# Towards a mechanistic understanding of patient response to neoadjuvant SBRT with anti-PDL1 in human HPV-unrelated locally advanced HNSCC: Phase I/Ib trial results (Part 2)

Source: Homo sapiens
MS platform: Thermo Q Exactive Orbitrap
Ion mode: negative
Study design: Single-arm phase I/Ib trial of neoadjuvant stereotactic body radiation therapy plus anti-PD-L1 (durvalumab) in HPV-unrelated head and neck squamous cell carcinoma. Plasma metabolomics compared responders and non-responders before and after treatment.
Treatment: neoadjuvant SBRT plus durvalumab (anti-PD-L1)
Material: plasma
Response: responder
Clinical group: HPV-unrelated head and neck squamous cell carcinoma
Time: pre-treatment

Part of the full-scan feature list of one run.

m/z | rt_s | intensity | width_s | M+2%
444.142 | 117 | 6.6e3 | 5 | -
566.346 | 118 | 1.9e5 | 3 | -
353.200 | 118 | 1.5e5 | 2 | -
305.215 | 118 | 1.2e5 | 2 | -
580.362 | 118 | 1.2e5 | 3 | -
215.165 | 118 | 1.1e5 | 2 | -
597.304 | 118 | 7.4e4 | 2 | -
433.236 | 118 | 4.1e4 | 2 | -
556.318 | 118 | 1.8e4 | 2 | -
810.527 | 118 | 6.4e3 | 5 | -
446.170 | 118 | 6.0e3 | 4 | -
829.643 | 118 | 5.2e3 | 5 | -
199.133 | 119 | 1.6e5 | 5 | -
323.190 | 119 | 7.8e4 | 2 | -
481.221 | 119 | 7.3e4 | 2 | -
397.226 | 119 | 5.8e4 | 2 | -
121.101 | 119 | 2.6e4 | 2 | -
319.231 | 119 | 2.6e4 | 1 | -
443.242 | 119 | 1.4e4 | 11 | -
788.545 | 119 | 1.3e4 | 12 | -
425.185 | 119 | 1.3e4 | 9 | -
792.531 | 119 | 1.1e4 | 11 | -
412.171 | 119 | 7.2e3 | 5 | -
421.148 | 119 | 7.1e3 | 3 | -
816.532 | 119 | 5.3e3 | 4 | -
270.207 | 119 | 1.4e5 | 2 | -
603.302 | 119 | 8.3e4 | 1 | -
213.149 | 119 | 7.1e4 | 3 | -
367.215 | 119 | 6.2e4 | 2 | -
337.205 | 119 | 5.2e4 | 2 | -
201.149 | 119 | 5.2e4 | 2 | -
177.091 | 119 | 3.8e4 | 2 | -
307.195 | 119 | 3.6e4 | 2 | -
429.180 | 119 | 2.7e4 | 13 | -
285.207 | 119 | 1.9e4 | 3 | -
366.221 | 119 | 1.7e4 | 12 | -
377.301 | 119 | 1.2e4 | 11 | -
306.201 | 119 | 1.1e4 | 5 | -
341.174 | 119 | 1.1e4 | 10 | -
391.289 | 119 | 9.8e3 | 7 | -
455.267 | 119 | 8.9e3 | 5 | -
383.175 | 119 | 8.8e3 | 8 | -
267.109 | 119 | 7.1e3 | 3 | -
858.678 | 119 | 6.6e3 | 5 | -
257.176 | 120 | 6.2e4 | 3 | -
612.261 | 120 | 1.9e4 | 3 | -
608.318 | 120 | 1.2e4 | 2 | -
530.302 | 121 | 9.9e4 | 4 | 30
480.309 | 121 | 8.9e4 | 4 | -
557.320 | 121 | 3.4e4 | 4 | -
121.028 | 121 | 3.8e4 | 2 | -
167.107 | 121 | 2.1e4 | 3 | -
229.180 | 121 | 2.1e4 | 3 | -
316.739 | 121 | 1.3e4 | 4 | -
237.149 | 121 | 7.5e3 | 4 | -
155.107 | 122 | 8.0e3 | 2 | -
143.106 | 123 | 1.6e5 | 3 | -
271.191 | 123 | 2.7e4 | 2 | -
114.008 | 123 | 1.5e4 | 4 | -
566.346 | 124 | 2.0e5 | 3 | -
580.362 | 124 | 1.2e5 | 3 | -
293.176 | 124 | 8.0e4 | 2 | -
282.207 | 124 | 3.7e4 | 4 | -
556.317 | 124 | 1.9e4 | 2 | -
227.165 | 125 | 1.1e5 | 2 | -
224.093 | 125 | 1.4e4 | 4 | -
191.093 | 125 | 1.4e4 | 4 | -
251.105 | 125 | 1.3e4 | 3 | -
114.008 | 126 | 4.3e4 | 2 | -
122.071 | 126 | 1.1e4 | 4 | -
169.122 | 128 | 3.5e4 | 2 | -
459.202 | 128 | 1.8e5 | 2 | -
473.218 | 128 | 1.5e5 | 2 | -
164.028 | 129 | 1.9e4 | 2 | -
114.008 | 129 | 9.0e4 | 4 | -
533.406 | 129 | 3.4e4 | 4 | -
224.093 | 129 | 2.4e4 | 4 | -
154.027 | 130 | 9.7e4 | 4 | -
96.008 | 130 | 1.4e5 | 15 | -
166.025 | 130 | 3.3e4 | 19 | -
111.019 | 131 | 1.8e5 | 15 | -
175.025 | 131 | 1.8e5 | 21 | -
93.019 | 131 | 1.7e5 | 14 | -
98.034 | 131 | 1.6e5 | 15 | -
161.009 | 131 | 1.5e5 | 20 | -
148.033 | 131 | 1.3e5 | 20 | -
123.006 | 131 | 1.3e5 | 15 | -
106.016 | 131 | 1.2e5 | 14 | -
121.003 | 131 | 1.1e5 | 15 | -
121.022 | 131 | 1.1e5 | 17 | -
107.995 | 131 | 9.5e4 | 13 | -
99.990 | 131 | 9.1e4 | 11 | -
158.022 | 131 | 8.7e4 | 17 | -
126.030 | 131 | 8.5e4 | 15 | -
123.038 | 131 | 8.3e4 | 21 | -
176.020 | 131 | 7.6e4 | 21 | -
139.025 | 131 | 7.3e4 | 15 | -
140.009 | 131 | 7.1e4 | 14 | -
109.014 | 131 | 7.1e4 | 2 | -
84.008 | 131 | 6.9e4 | 21 | -
